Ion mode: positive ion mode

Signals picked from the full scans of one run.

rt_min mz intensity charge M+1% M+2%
0.73 383.925 1.6e2 - - -
0.73 183.964 1.6e2 - - -
0.74 198.935 8.0e2 - - -
0.74 182.961 4.8e2 - - -
0.74 328.892 2.4e2 - - -
0.74 184.961 1.7e2 - - -
0.74 201.974 1.6e2 - - -
0.74 131.126 4.4e2 - - -
0.74 114.100 3.7e2 - - -
0.77 336.841 6.4e2 - - -
0.77 322.862 5.8e2 - - -
0.77 488.784 4.2e2 - - -
0.78 656.708 2.1e2 - - -
0.79 290.842 3.4e3 - - -
0.79 542.725 1.5e3 - - -
0.79 292.844 1.2e3 - - -
0.79 458.764 1.1e3 - - -
0.79 544.724 8.2e2 - - -
0.79 632.647 5.1e2 - - -
0.79 464.725 2.8e2 - - -
0.79 206.878 1.8e3 - - -
0.79 208.883 6.5e2 - - -
0.79 796.611 2.8e2 - - -
0.79 374.805 2.5e2 - - -
0.79 124.922 2.1e2 - - -
0.80 784.585 1.6e2 - - -
0.81 208.969 1.3e3 - - -
0.81 251.027 1.2e3 - - -
0.81 112.895 5.1e2 - - -
0.81 210.972 2.6e2 - - -
0.81 334.990 2.4e2 - - -
0.82 213.073 7.6e2 - - -
0.83 185.030 2.4e3 - - -
0.83 176.121 4.4e2 - - -
0.83 626.792 1.7e2 - - -
0.84 139.914 2.1e2 - - -
0.84 240.866 2.1e2 - - -
0.84 258.108 2.0e2 - - -
0.85 131.055 1.6e2 - - -
0.86 214.058 2.1e2 - - -
0.87 159.075 2.1e2 - - -
0.87 176.103 1.7e2 - - -
0.89 455.110 1.7e2 - - -
0.92 276.116 2.2e2 - - -
0.93 382.076 6.4e2 - - -
0.93 383.078 4.5e2 - - -
0.93 1065.308 3.1e2 - - -
0.93 490.175 3.0e2 - - -
0.93 325.109 2.9e2 - - -
0.93 263.084 2.8e2 1 15 -
0.93 517.222 2.0e2 - - -
0.93 724.197 1.8e2 - - -
0.93 176.108 1.7e2 - - -
0.93 263.015 1.7e2 - - -
0.93 783.212 1.6e2 - - -
0.93 365.094 1.6e2 - - -
0.94 543.124 6.7e2 1 24 15
0.94 244.089 5.3e2 - - -
0.94 664.109 3.4e2 - - -
0.94 127.038 1.9e2 - - -
0.94 263.013 1.8e2 - - -
1.01 118.084 1.6e2 - - -
1.30 118.084 2.7e2 - - -
1.34 318.037 1.6e2 - - -
1.46 309.092 6.0e2 - - -
1.46 310.085 3.2e2 - - -
1.47 308.074 2.0e3 - - -
1.47 179.046 3.7e2 1 11 7
1.47 974.205 2.4e2 1 47 37
1.47 233.056 1.6e2 1 12 -
1.59 334.000 1.7e2 - - -
1.62 280.082 2.8e2 1 14 8
1.62 318.037 2.6e2 1 16 -
1.62 332.993 2.0e2 - - -
1.63 118.030 5.7e2 1 9 -
1.65 130.048 1.9e2 - - -
1.84 332.126 1.1e3 - - -
1.84 333.133 2.5e2 - - -
1.89 182.078 2.8e2 1 15 -
1.89 165.052 2.1e2 - - -
1.93 332.131 2.1e2 - - -
2.01 121.062 2.5e2 1 11 -
2.05 147.045 2.1e2 - - -
2.06 132.097 4.8e2 - - -
2.18 180.086 2.2e2 1 9 -
2.20 124.037 3.4e2 - - -
2.24 294.095 2.4e3 - - -
2.24 667.145 2.4e3 1 26 19
2.24 132.040 1.8e3 - - -
2.24 374.052 6.8e2 1 19 13
2.24 747.102 5.6e2 1 29 27
2.24 1040.196 4.4e2 1 46 37
2.24 960.239 2.6e2 1 39 29
2.24 296.098 2.2e2 - - -
2.24 132.327 1.9e2 - - -
2.24 1413.253 1.8e2 1 58 50
2.24 1120.153 1.6e2 1 60 -
2.25 295.102 4.1e2 - - -
2.25 133.051 2.5e2 - - -
2.25 134.044 2.5e2 1 6 -
2.26 1094.115 2.9e2 - - -
2.26 133.052 2.8e2 - - -
2.28 347.007 2.0e2 - - -
2.28 427.971 1.6e2 - - -
2.32 538.120 5.2e2 1 24 15
2.35 178.124 2.3e2 - - -
2.37 146.059 1.8e2 - - -
2.41 226.066 4.9e2 1 13 -
2.43 568.163 2.1e2 - - -
2.43 552.167 1.6e2 - - -
2.44 210.074 2.0e2 - - -
2.44 738.111 1.6e2 - - -
2.55 240.046 3.9e2 1 17 -
2.56 167.088 1.6e2 - - -
2.60 394.122 2.6e2 1 18 -
2.68 429.125 1.7e2 - - -
2.75 125.022 1.8e2 - - -
2.83 400.140 6.3e2 1 19 15
2.83 238.089 6.0e2 1 15 -
2.83 534.016 2.1e2 - - -
2.83 453.052 1.8e2 - - -
2.84 188.108 3.4e2 1 17 7
2.86 449.218 1.7e2 - - -
2.90 193.142 2.8e2 - - -
2.94 437.149 3.5e2 - - -
3.07 158.960 1.7e2 - - -
3.15 483.203 1.6e2 1 30 -
3.24 205.094 2.8e2 - - -
3.25 188.065 5.5e2 - - -
3.34 1041.141 4.2e2 1 61 47
3.34 548.032 4.1e2 1 23 27
3.34 1040.136 3.6e2 - - -
3.34 467.069 3.1e2 1 25 -
3.34 1011.185 2.3e2 1 42 -
3.35 907.269 3.1e3 1 40 34
3.35 415.161 1.0e3 - - -
3.35 987.222 8.2e2 1 42 38
3.35 253.109 7.0e2 - - -
3.35 381.134 6.6e2 1 20 -
3.35 416.159 6.2e2 - - -
3.35 254.105 5.1e2 - - -
3.35 184.113 4.0e2 - - -
3.35 494.115 3.1e2 - - -
3.35 185.119 2.2e2 - - -
3.35 911.258 1.7e2 - - -
3.36 202.116 9.9e2 - - -
3.36 862.217 6.5e2 - - -
3.36 203.129 2.5e2 - - -
3.36 864.214 2.3e2 - - -
3.37 369.106 3.4e2 - - -
3.37 130.062 2.2e2 1 14 -
3.38 207.056 5.2e2 1 18 9
3.43 207.061 2.5e2 - - -
3.63 277.161 3.5e2 - - -
3.70 410.102 4.3e2 - - -
3.74 741.218 2.4e3 1 36 11
3.74 595.158 6.3e2 1 32 8
3.74 433.106 4.2e2 1 28 -
3.77 654.196 1.7e2 - - -
3.82 411.083 1.7e2 - - -
3.83 664.103 5.4e2 - - -
3.83 635.149 4.4e2 - - -
3.83 665.109 4.1e2 1 32 -
3.83 827.164 3.5e2 1 46 20
3.83 440.035 3.3e2 - - -
3.83 795.226 2.9e2 1 33 -
3.83 800.196 2.5e2 2 78 -
3.83 425.081 1.8e2 - - -
3.83 224.067 1.8e2 - - -
3.83 207.477 1.7e2 2 15 -
3.84 225.068 1.6e3 - - -
3.84 208.070 4.5e2 1 20 -
3.84 404.150 4.3e2 1 22 -
3.84 790.272 4.3e2 1 38 -
3.84 607.135 4.1e2 2 61 -
3.84 387.122 3.2e2 1 15 -
3.84 386.115 3.0e2 - - -
3.84 226.078 3.0e2 - - -
3.84 826.154 2.8e2 - - -
3.84 441.039 2.7e2 1 26 -
3.84 549.174 2.3e2 1 19 -
3.84 175.037 1.8e2 - - -
3.84 409.103 1.7e2 1 26 -
3.86 919.110 2.2e2 1 48 43
3.87 595.158 3.3e2 1 30 -
3.88 399.113 1.2e3 1 24 -
3.88 237.063 9.7e2 1 17 -
3.88 877.185 2.6e2 - - -
3.89 532.991 2.6e2 1 26 32
3.92 193.122 4.4e2 1 15 7
3.97 741.214 2.5e2 1 41 14
3.97 404.147 7.0e2 1 20 -
3.97 225.072 5.6e2 1 15 -
3.97 440.035 2.9e2 - - -
3.97 441.044 2.5e2 1 23 -
3.97 425.079 1.7e2 - - -
3.98 611.152 2.2e2 1 29 9
4.08 492.142 7.4e2 1 31 10
4.14 595.159 4.4e2 1 33 -
4.25 648.071 2.0e2 1 54 -
